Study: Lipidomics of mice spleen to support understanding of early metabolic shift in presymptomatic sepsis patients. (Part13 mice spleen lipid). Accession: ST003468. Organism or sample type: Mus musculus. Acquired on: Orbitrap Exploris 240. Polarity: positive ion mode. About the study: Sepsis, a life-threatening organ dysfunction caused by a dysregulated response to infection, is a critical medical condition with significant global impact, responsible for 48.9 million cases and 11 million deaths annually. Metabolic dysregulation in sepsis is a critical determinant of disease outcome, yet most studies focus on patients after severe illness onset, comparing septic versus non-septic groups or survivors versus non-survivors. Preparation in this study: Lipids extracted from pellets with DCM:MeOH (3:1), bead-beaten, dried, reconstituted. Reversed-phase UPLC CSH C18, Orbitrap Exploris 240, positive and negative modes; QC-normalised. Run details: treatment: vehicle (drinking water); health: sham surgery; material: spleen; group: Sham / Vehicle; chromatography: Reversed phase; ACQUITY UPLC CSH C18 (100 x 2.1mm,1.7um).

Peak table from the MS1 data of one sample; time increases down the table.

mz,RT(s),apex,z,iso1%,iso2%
1274.429,900,2.2e5,-,-,-
953.764,902,2.3e5,2,112,-
1138.445,903,2.5e5,1,109,86
1040.282,903,4.0e5,1,102,99
1458.331,903,3.2e5,-,-,-
652.661,904,2.6e5,1,61,-
838.671,905,1.2e6,1,74,-
1364.438,905,1.1e6,1,77,106
1378.445,905,6.0e5,1,123,-
826.670,905,4.8e5,1,68,-
804.737,905,3.2e5,1,79,-
1296.352,905,2.5e5,1,124,-
528.411,905,2.5e5,-,-,-
1377.439,905,2.4e5,-,-,-
202.078,905,1.7e6,-,-,-
920.311,905,3.7e5,1,61,51
1298.348,905,3.0e5,1,71,60
299.062,905,2.3e5,-,-,-
1340.304,906,4.4e5,1,95,57
1464.990,906,2.4e5,-,-,-
882.734,906,2.4e5,1,73,-
1353.347,907,5.5e5,1,96,83
1352.343,907,3.8e5,-,-,-
853.681,907,3.7e5,-,-,-
1248.249,907,6.5e5,1,116,-
1414.976,907,2.4e5,1,80,30
1409.415,907,2.1e5,-,-,-
926.760,908,3.6e5,1,75,-
875.652,908,3.1e5,1,61,-
871.697,908,2.9e5,-,-,-
1054.297,910,1.8e6,1,98,96
1491.008,910,1.1e6,1,86,-
1445.944,910,3.2e5,1,91,49
1110.361,910,2.6e5,1,105,-
1440.991,911,1.6e6,1,91,44
1489.318,911,2.2e5,1,112,84
1039.358,912,7.5e5,1,88,48
1038.357,912,7.1e5,-,-,-
990.775,912,3.3e5,2,130,-
1292.385,913,1.5e6,1,121,-
